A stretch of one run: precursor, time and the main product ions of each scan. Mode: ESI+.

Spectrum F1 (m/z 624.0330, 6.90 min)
Minor (below 15%): m/z 624.0337 558.0165 541.0071 540.0049 477.9883 475.9941 455.9857 413.9774 393.9718
Major (above 15% of base peak): m/z 622.0292

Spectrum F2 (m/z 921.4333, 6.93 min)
Major (above 15% of base peak): m/z 542.2147 344.1553 246.1470 245.1013 159.0896 147.0765 136.0737 130.0481 129.1026 120.0799

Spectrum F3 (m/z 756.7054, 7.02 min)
Major (above 15% of base peak): m/z 587.3255 389.1841 285.1446 235.1133 166.0583 156.0715 136.0746 129.1020 120.0811 110.0709

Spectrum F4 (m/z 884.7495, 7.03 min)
Major (above 15% of base peak): m/z 259.1037 229.0897 227.1003 226.1236 215.1364 205.1036 136.0746 129.1005 120.0797 102.0521

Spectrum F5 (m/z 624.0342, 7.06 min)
Minor (below 15%): m/z 624.0331 558.0158 540.0046 477.9894 475.9919 455.9867 415.9729 413.9786 393.9706
Major (above 15% of base peak): m/z 622.0294

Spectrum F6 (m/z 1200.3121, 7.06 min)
Major (above 15% of base peak): m/z 357.1393 340.1404 312.1562 246.1081 244.0928 229.0828 215.1416 129.1027 120.0796 110.0751

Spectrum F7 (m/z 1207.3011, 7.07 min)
Major (above 15% of base peak): m/z 740.9011 685.8506 471.2095 284.1277 159.0926 138.0561 136.0749 130.1068 129.1002 120.0783

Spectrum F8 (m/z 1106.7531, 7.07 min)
Major (above 15% of base peak): m/z 427.1769 367.1716 275.1680 258.1083 226.1522 216.0925 213.0919 159.0918 129.1020 120.0798

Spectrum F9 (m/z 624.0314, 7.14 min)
Minor (below 15%): m/z 624.0330 558.0180 540.0056 477.9893 475.9930 455.9875 415.9700 413.9764 393.9714
Major (above 15% of base peak): m/z 622.0297

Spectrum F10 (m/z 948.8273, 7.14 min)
Major (above 15% of base peak): m/z 258.1351 226.1247 183.1167 159.0895 141.0666 136.0780 132.0794 129.1027 120.0793 110.0687

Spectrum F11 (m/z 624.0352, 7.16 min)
Minor (below 15%): m/z 558.0161 477.9885 475.9927 455.9875 415.9720 413.9760 393.9696 331.9552
Major (above 15% of base peak): m/z 622.0294 540.0063

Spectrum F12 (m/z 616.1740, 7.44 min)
Minor (below 15%): m/z 614.1965 614.1597 558.1809 533.3840
Major (above 15% of base peak): m/z 616.1750 558.1505 557.1589 540.0090 498.1351 329.9559

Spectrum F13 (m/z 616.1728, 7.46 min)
Minor (below 15%): m/z 614.1857 557.2496 556.1702 555.1609 543.1465 539.9863 498.1512
Major (above 15% of base peak): m/z 616.1776 558.1635 557.1581

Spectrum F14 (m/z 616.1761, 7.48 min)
Minor (below 15%): m/z 614.1779 559.1730 558.1664 556.1657 555.1685 543.1377 498.1507 496.1459
Major (above 15% of base peak): m/z 616.1754 557.1621

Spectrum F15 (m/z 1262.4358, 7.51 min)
Major (above 15% of base peak): m/z 1020.5633 907.4975 794.3972 454.2232 355.2363 326.1711 314.1212 204.1328 129.1014 120.0819

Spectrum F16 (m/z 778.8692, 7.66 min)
Major (above 15% of base peak): m/z 315.1281 244.0898 240.1297 171.1538 171.1145 136.0736 129.1028 120.0800 110.0987 110.0743

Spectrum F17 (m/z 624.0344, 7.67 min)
Minor (below 15%): m/z 624.0309 558.0176 477.9892 475.9955 455.9865 413.9755 393.9702 331.9549
Major (above 15% of base peak): m/z 622.0294 540.0054

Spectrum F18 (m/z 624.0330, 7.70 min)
Minor (below 15%): m/z 624.0308 558.0159 541.0092 477.9896 475.9934 455.9858 415.9717 393.9706
Major (above 15% of base peak): m/z 622.0298 540.0056

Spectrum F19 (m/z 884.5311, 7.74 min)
Major (above 15% of base peak): m/z 642.3418 630.4122 389.1763 231.1064 213.0897 191.0814 185.0888 136.0752 129.1026 120.0791

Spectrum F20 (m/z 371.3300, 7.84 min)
Minor (below 15%): m/z 335.9590 297.9846 279.9805 247.9402 229.9224 175.0142 165.0668 140.8885
Major (above 15% of base peak): m/z 269.2647 268.2645

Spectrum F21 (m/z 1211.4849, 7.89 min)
Major (above 15% of base peak): m/z 761.3178 644.2720 484.2486 445.2809 433.1780 415.1621 320.0891 302.0817 258.1027 120.0797

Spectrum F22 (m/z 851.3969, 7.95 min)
Major (above 15% of base peak): m/z 477.3391 438.1952 437.1926 249.1237 185.1295 159.0922 136.0742 129.1016 120.0808 110.0729

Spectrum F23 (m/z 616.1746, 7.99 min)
Minor (below 15%): m/z 614.1718 558.0278 555.1844 540.0026 498.1561 327.1564 152.0599
Major (above 15% of base peak): m/z 616.1732 558.1695 557.1605

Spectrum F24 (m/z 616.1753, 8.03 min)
Minor (below 15%): m/z 558.2272 558.1667 555.1697 498.1520 341.2367 184.0689 137.0594
Major (above 15% of base peak): m/z 616.1797 614.1811 557.1677

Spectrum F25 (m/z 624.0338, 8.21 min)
Minor (below 15%): m/z 624.0327 558.0145 477.9910 475.9946 455.9879 415.9718 413.9729 393.9693
Major (above 15% of base peak): m/z 622.0293 540.0064

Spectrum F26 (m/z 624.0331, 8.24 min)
Minor (below 15%): m/z 624.0356 558.0163 541.0086 477.9893 475.9930 455.9864 393.9714 331.9535
Major (above 15% of base peak): m/z 622.0291 540.0045

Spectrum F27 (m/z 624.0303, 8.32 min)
Minor (below 15%): m/z 624.0322 558.0157 541.0048 540.0070 477.9881 475.9941 455.9866 413.9759 393.9695
Major (above 15% of base peak): m/z 622.0295

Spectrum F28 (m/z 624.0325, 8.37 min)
Minor (below 15%): m/z 624.0322 558.0156 477.9919 475.9937 455.9883 415.9719 393.9707 331.9542
Major (above 15% of base peak): m/z 622.0302 540.0056

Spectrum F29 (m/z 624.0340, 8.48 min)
Minor (below 15%): m/z 624.0310 558.0159 541.0099 540.0060 477.9883 475.9952 455.9851 415.9714 393.9705
Major (above 15% of base peak): m/z 622.0291

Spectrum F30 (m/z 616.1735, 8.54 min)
Minor (below 15%): m/z 558.1642 473.2049 249.8269 249.2209 124.9963 121.0871 108.0436
Major (above 15% of base peak): m/z 616.1695 557.1587 350.3514

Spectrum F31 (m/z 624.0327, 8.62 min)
Minor (below 15%): m/z 624.0294 558.0143 540.0052 477.9882 475.9916 455.9860 415.9716 413.9750 393.9712
Major (above 15% of base peak): m/z 622.0286

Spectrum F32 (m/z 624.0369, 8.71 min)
Minor (below 15%): m/z 558.0157 477.9890 475.9946 455.9874 415.9722 413.9755 393.9713 331.9541
Major (above 15% of base peak): m/z 622.0295 540.0058

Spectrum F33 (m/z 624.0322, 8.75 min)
Minor (below 15%): m/z 558.0172 540.0059 477.9882 475.9937 455.9837 415.9714 413.9752 393.9701 331.9535
Major (above 15% of base peak): m/z 622.0288

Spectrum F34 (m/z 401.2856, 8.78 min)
Major (above 15% of base peak): m/z 401.2852 372.9695 353.9557 259.1359 133.9698 131.9743 119.9535 117.9585 116.9663 115.9623

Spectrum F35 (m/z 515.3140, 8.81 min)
Minor (below 15%): m/z 485.7594 478.3211 460.2498 415.2155 198.9664
Major (above 15% of base peak): m/z 459.2458 313.2730 184.0718 146.9814 104.1066

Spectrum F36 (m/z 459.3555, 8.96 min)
Minor (below 15%): m/z 456.7719 417.2402 395.1835 390.1339 355.1039 168.0037 152.0585 141.9047 131.9692
Major (above 15% of base peak): m/z 459.3560

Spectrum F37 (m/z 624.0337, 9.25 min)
Minor (below 15%): m/z 624.0352 558.0131 540.0059 477.9889 475.9915 455.9849 413.9767 393.9705 331.9544
Major (above 15% of base peak): m/z 622.0291

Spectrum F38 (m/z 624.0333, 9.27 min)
Minor (below 15%): m/z 624.0353 558.0165 477.9884 475.9948 455.9872 415.9713 413.9780 393.9703
Major (above 15% of base peak): m/z 622.0286 540.0050

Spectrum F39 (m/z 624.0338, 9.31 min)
Minor (below 15%): m/z 558.0172 477.9876 475.9931 455.9858 415.9714 413.9787 393.9719 351.9594
Major (above 15% of base peak): m/z 622.0289 540.0066

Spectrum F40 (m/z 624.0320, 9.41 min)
Minor (below 15%): m/z 624.0353 558.0150 477.9916 475.9940 455.9854 415.9705 413.9769 393.9689
Major (above 15% of base peak): m/z 622.0295 540.0056

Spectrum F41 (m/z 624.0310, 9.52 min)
Minor (below 15%): m/z 624.0320 558.0124 477.9867 475.9931 455.9890 415.9725 413.9769 393.9707
Major (above 15% of base peak): m/z 622.0284 540.0069

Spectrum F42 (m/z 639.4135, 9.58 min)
Minor (below 15%): m/z 330.1870 328.2262 327.3074 316.1093 313.1428 312.7818
Major (above 15% of base peak): m/z 639.4042 335.1224 327.2236 184.0714

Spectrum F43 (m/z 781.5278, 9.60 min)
Minor (below 15%): m/z 673.7027 622.0378 462.5472 233.1734 159.0895 141.1409 130.0671 129.1032 127.0807
Major (above 15% of base peak): m/z 781.5281

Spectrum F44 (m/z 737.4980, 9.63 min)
Minor (below 15%): m/z 695.3787 629.3546 480.4756 479.9486 427.1813 259.2615 185.1655 161.1294 120.0940
Major (above 15% of base peak): m/z 737.5024

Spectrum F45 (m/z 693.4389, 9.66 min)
Minor (below 15%): m/z 601.9972 378.9742 371.1866 367.1993 366.1184 361.1549 288.1195 184.0669 129.0649
Major (above 15% of base peak): m/z 693.4404

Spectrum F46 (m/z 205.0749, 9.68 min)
Minor (below 15%): m/z 189.8508 184.8394 166.9792 160.0806 146.9614 135.9352 97.9623
Major (above 15% of base peak): m/z 150.0181 149.0149 121.0212

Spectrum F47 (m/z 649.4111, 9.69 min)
Minor (below 15%): m/z 505.0692 375.2289 371.1858 334.9836 301.1239 297.0558 279.0338 185.0678
Major (above 15% of base peak): m/z 649.4114 184.0621

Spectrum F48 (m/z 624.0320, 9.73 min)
Minor (below 15%): m/z 624.0374 558.0176 477.9890 475.9920 455.9881 415.9694 413.9756 393.9699
Major (above 15% of base peak): m/z 622.0284 540.0056

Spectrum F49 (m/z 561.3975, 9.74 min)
Minor (below 15%): m/z 545.6608 523.6781 451.8279 421.2234 407.6727 301.1415 172.0758 162.0770 97.0998
Major (above 15% of base peak): m/z 561.3962

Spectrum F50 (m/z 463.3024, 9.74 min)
Minor (below 15%): m/z 448.3250 431.3409 413.3400 385.3572 312.3211 301.1417 294.3138 141.0938 109.0673
Major (above 15% of base peak): m/z 463.3043

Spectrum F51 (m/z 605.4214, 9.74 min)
Minor (below 15%): m/z 599.2110 352.6511 331.2260 328.2376 184.0758
Major (above 15% of base peak): m/z 605.4242 327.2285 325.2159 301.1387 129.9652

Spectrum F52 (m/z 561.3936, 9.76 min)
Minor (below 15%): m/z 462.2604 371.1484 285.1595 279.9704 257.9350 211.9268 190.0361 158.8164 141.9711
Major (above 15% of base peak): m/z 561.3976

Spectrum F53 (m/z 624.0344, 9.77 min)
Minor (below 15%): m/z 624.0339 558.0156 541.0104 477.9873 475.9939 455.9859 413.9765 393.9695
Major (above 15% of base peak): m/z 622.0295 540.0051

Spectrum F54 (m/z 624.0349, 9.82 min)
Minor (below 15%): m/z 624.0350 558.0162 541.0090 477.9889 475.9896 455.9857 413.9763 393.9683
Major (above 15% of base peak): m/z 622.0283 540.0053

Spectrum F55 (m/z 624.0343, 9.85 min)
Minor (below 15%): m/z 624.0319 558.0143 540.0063 477.9888 475.9949 455.9866 415.9714 413.9766 393.9694
Major (above 15% of base peak): m/z 622.0291

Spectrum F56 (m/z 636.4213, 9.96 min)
Minor (below 15%): m/z 370.1379 355.2195 330.2418 306.2563 260.1711 224.0462 185.0722
Major (above 15% of base peak): m/z 328.2307 327.2322 184.0716

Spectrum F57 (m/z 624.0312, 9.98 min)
Minor (below 15%): m/z 624.0301 558.0164 540.0049 477.9889 475.9939 455.9870 413.9753 393.9682 331.9545
Major (above 15% of base peak): m/z 622.0292

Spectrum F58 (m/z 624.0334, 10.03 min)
Minor (below 15%): m/z 624.0300 558.0166 477.9897 475.9934 455.9870 415.9720 413.9765 393.9725
Major (above 15% of base peak): m/z 622.0285 540.0054

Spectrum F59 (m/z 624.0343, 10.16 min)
Minor (below 15%): m/z 558.0185 477.9889 475.9957 455.9836 415.9741 413.9774 393.9714 331.9520
Major (above 15% of base peak): m/z 622.0298 540.0056

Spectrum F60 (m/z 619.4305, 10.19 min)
Minor (below 15%): m/z 353.9550
Major (above 15% of base peak): m/z 558.0179 541.0150 540.0056 477.9904 475.9954 455.9860 415.9751 413.9760 393.9704

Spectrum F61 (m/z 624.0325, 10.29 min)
Minor (below 15%): m/z 624.0356 558.0179 477.9878 475.9944 455.9865 415.9717 413.9751 393.9711
Major (above 15% of base peak): m/z 622.0301 540.0057

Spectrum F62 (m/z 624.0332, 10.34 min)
Minor (below 15%): m/z 624.0338 558.0124 541.0050 477.9893 475.9928 455.9863 413.9760 393.9712
Major (above 15% of base peak): m/z 622.0286 540.0048

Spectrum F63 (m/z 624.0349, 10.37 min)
Minor (below 15%): m/z 624.0339 558.0166 477.9891 475.9935 455.9844 415.9728 413.9762 393.9703
Major (above 15% of base peak): m/z 622.0292 540.0051

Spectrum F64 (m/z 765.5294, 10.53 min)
Minor (below 15%): m/z 720.3666 578.6862 480.9857 467.0723 460.5654 443.2372 342.2768 184.0761 130.0423
Major (above 15% of base peak): m/z 765.5312

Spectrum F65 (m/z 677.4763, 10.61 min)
Minor (below 15%): m/z 425.4574 419.1884 374.2989 194.9394 190.9442 176.7960 129.1043 127.1457
Major (above 15% of base peak): m/z 677.4772 184.0731

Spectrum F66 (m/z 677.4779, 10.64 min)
Minor (below 15%): m/z 524.7837 494.2320 424.2118 382.9393 377.2426 349.2399 317.1686 222.1224
Major (above 15% of base peak): m/z 677.4780 184.0715

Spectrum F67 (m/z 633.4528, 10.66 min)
Minor (below 15%): m/z 495.2548 401.8778 359.1006 329.2440 328.2272 327.2276 321.2295 304.2698 301.1322
Major (above 15% of base peak): m/z 633.4518

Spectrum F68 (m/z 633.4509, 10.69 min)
Minor (below 15%): m/z 546.3158 397.7643 355.2352 335.1941 327.2325 291.2775 280.8658 184.0772 141.0206
Major (above 15% of base peak): m/z 633.4524

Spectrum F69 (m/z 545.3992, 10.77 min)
Minor (below 15%): m/z 542.2398 345.2030 312.1672 296.9843 285.9758 277.0745 243.1149 156.9980 121.1047
Major (above 15% of base peak): m/z 545.4004

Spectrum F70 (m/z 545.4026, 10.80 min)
Minor (below 15%): m/z 435.7195 361.0054 336.9577 327.7319 285.9857 282.9650 273.2231 213.1584
Major (above 15% of base peak): m/z 545.4045 184.0716

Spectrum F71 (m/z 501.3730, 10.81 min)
Minor (below 15%): m/z 487.4810 415.1809 300.6987 242.9597 241.9693 239.9297 224.1118 213.0249 153.0013
Major (above 15% of base peak): m/z 501.3747

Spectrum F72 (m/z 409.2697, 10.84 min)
Minor (below 15%): m/z 323.2419 170.0269 151.0123 111.1232 103.0387
Major (above 15% of base peak): m/z 339.2184 174.9901 169.0243 112.9988 94.9850

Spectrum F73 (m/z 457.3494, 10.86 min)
Minor (below 15%): m/z 438.0171 390.1733 385.3198 293.8307 207.1561 157.0104 110.0342 107.0932 83.1041
Major (above 15% of base peak): m/z 457.3496

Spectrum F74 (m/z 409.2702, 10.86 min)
Minor (below 15%): m/z 329.0178 274.9409 251.0507 188.0077 151.0235 111.0813
Major (above 15% of base peak): m/z 293.1815 170.0453 169.0251 112.9999

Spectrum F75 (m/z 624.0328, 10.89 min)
Minor (below 15%): m/z 624.0331 558.0167 541.0103 477.9881 475.9942 455.9866 415.9727 393.9710
Major (above 15% of base peak): m/z 622.0286 540.0058

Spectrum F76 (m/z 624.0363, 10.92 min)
Minor (below 15%): m/z 624.0311 558.0161 540.0059 477.9904 475.9921 455.9860 413.9740 393.9696 351.9594
Major (above 15% of base peak): m/z 622.0294

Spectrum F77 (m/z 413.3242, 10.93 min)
Minor (below 15%): m/z 410.9946 367.3075 321.2065 315.2264 261.1340 229.0968 223.0092 113.0028 85.9735
Major (above 15% of base peak): m/z 413.3234

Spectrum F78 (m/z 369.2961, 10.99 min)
Minor (below 15%): m/z 334.0014 328.2358 327.2328 311.7878 141.9943 137.9779 119.0831
Major (above 15% of base peak): m/z 369.2973 339.2195 328.0054

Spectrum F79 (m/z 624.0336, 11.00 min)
Minor (below 15%): m/z 558.0183 541.0095 477.9889 475.9956 455.9878 415.9688 413.9786 393.9689
Major (above 15% of base peak): m/z 622.0287 540.0045

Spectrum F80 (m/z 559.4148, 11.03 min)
Minor (below 15%): m/z 555.2023 535.1807 463.1197 335.8859 314.8877 305.2103 284.1064 119.0875 98.8707
Major (above 15% of base peak): m/z 559.4164

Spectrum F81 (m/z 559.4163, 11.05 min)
Minor (below 15%): m/z 539.9924 514.1468 432.2745 273.1050 269.0664 218.9552 185.0763 176.9944 150.9459
Major (above 15% of base peak): m/z 559.4155

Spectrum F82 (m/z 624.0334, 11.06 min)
Minor (below 15%): m/z 624.0322 558.0164 541.0106 477.9894 475.9934 455.9882 415.9724 393.9697
Major (above 15% of base peak): m/z 622.0289 540.0068

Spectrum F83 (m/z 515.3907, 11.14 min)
Minor (below 15%): m/z 467.2740 451.8447 431.7867 407.0388 376.3187 355.1864 278.0876 205.0387 168.9610
Major (above 15% of base peak): m/z 515.3884

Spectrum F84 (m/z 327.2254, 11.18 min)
Minor (below 15%): m/z 325.2657 242.1396 209.1123 179.1753 175.1485 172.1233 162.0497 147.1506
Major (above 15% of base peak): m/z 327.2251 205.0591

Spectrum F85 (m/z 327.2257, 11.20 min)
Minor (below 15%): m/z 319.1770 309.1933 280.1666 235.8921 211.1321 191.1150 147.1192 140.9976
Major (above 15% of base peak): m/z 327.2237 165.1091

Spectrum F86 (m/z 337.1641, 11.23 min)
Major (above 15% of base peak): m/z 199.0211 189.0038 185.0075 176.9832 174.9884 170.9911 167.0316 155.0014 142.9937 130.9988

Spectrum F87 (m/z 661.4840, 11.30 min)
Minor (below 15%): m/z 500.2779 404.3601 359.1758 358.2572 353.1550 341.3063 339.2053 244.0887 177.1185
Major (above 15% of base peak): m/z 661.4833

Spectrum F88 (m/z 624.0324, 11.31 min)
Minor (below 15%): m/z 624.0319 558.0159 477.9893 475.9931 455.9870 413.9758 393.9708 331.9528
Major (above 15% of base peak): m/z 622.0275 540.0059

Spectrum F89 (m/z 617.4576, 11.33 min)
Minor (below 15%): m/z 558.0107 455.9979 393.9715 391.9779 269.9317 268.9163 125.9903
Major (above 15% of base peak): m/z 617.4588 540.0060 477.9870

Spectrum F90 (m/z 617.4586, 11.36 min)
Minor (below 15%): m/z 558.0139 477.9905 475.9967 455.9868 415.9654 393.9651 327.2292 247.9310
Major (above 15% of base peak): m/z 617.4565 540.0043

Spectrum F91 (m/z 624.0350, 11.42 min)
Minor (below 15%): m/z 624.0346 558.0157 477.9884 475.9912 455.9861 415.9696 413.9763 393.9701
Major (above 15% of base peak): m/z 622.0287 540.0062

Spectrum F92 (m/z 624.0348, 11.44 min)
Minor (below 15%): m/z 624.0344 558.0159 477.9885 475.9955 455.9869 415.9731 393.9700 331.9521
Major (above 15% of base peak): m/z 622.0293 540.0079

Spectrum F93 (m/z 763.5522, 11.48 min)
Minor (below 15%): m/z 697.2256 666.3868 651.9647 421.9106 331.1706 301.2680 186.0648 185.0818 184.0714
Major (above 15% of base peak): m/z 763.5508

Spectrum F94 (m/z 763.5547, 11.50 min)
Minor (below 15%): m/z 504.1719 493.3094 488.8297 327.1603 236.9465 185.0804 184.0726 177.1161 175.1218
Major (above 15% of base peak): m/z 763.5518

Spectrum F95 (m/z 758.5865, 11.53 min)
Minor (below 15%): m/z 758.5954 421.1979 361.0378 316.9286 257.2456 169.1990 131.1024 127.1483 117.0907
Major (above 15% of base peak): m/z 184.0701

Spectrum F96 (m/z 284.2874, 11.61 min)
Minor (below 15%): m/z 199.1408 185.1277 149.1311 143.0813 131.0844 123.1144 119.0816 105.0679
Major (above 15% of base peak): m/z 284.2874 213.1571

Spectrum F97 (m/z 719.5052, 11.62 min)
Minor (below 15%): m/z 716.5732 644.2509 625.2816 621.9961 578.4967 418.2171 363.2854 314.9964 184.0697
Major (above 15% of base peak): m/z 719.5107

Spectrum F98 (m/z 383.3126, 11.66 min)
Minor (below 15%): m/z 327.2278 281.8357 191.1430 167.0645 141.0039 109.0659
Major (above 15% of base peak): m/z 383.3109 331.2100 313.2049 295.2094

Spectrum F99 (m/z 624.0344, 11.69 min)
Minor (below 15%): m/z 624.0303 558.0165 477.9878 475.9899 455.9847 415.9706 413.9760 393.9692
Major (above 15% of base peak): m/z 622.0281 540.0037

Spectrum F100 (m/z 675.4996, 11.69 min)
Minor (below 15%): m/z 441.2925 342.3167 334.1953 313.2697 310.1680 286.1064 198.0364 177.1052 144.0628
Major (above 15% of base peak): m/z 675.4982

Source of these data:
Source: Homo sapiens
Acquired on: maXis
Material: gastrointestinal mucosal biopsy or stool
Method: aqueous extract, maXis
Data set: Human dataset
Accession: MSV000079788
